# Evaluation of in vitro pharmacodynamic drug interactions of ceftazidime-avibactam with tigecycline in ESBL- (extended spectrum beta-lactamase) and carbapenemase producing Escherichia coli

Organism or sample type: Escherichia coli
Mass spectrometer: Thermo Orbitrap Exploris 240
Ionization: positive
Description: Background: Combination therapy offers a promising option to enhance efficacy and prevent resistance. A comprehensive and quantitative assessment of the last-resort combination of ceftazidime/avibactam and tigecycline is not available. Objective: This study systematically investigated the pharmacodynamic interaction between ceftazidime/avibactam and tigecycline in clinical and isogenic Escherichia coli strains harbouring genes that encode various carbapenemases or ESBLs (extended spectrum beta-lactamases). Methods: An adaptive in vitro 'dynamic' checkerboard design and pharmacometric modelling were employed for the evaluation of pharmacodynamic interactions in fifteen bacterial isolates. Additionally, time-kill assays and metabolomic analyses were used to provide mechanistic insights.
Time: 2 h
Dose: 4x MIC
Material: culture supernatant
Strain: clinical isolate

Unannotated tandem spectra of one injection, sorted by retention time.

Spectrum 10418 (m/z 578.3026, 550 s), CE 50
> 91.943 100
> 70.065 97
> 184.227 64

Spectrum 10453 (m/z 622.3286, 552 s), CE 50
> 86.096 100
> 74.060 88
> 222.266 58
> 70.065 57

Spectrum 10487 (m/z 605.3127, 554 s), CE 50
> 228.420 100
> 70.065 95
> 129.647 42
> 126.821 39
> 443.938 32

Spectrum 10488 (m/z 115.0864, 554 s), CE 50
> 70.065 100
> 115.087 8

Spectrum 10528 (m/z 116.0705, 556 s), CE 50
> 70.065 100
> 116.071 22

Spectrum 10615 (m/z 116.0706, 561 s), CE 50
> 70.065 100
> 116.071 24

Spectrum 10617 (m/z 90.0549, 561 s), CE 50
> 44.049 100
> 90.055 7

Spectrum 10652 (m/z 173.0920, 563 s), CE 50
> 70.065 100
> 173.092 4

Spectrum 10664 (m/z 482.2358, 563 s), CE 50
> 70.065 100
> 265.949 65
> 283.267 49
> 153.134 47
> 75.928 47
> 251.164 47
> 60.045 46

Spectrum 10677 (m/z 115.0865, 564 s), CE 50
> 70.065 100
> 115.087 8

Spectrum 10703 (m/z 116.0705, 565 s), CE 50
> 70.065 100
> 116.071 22

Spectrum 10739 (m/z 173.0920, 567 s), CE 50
> 70.065 100
> 173.092 5
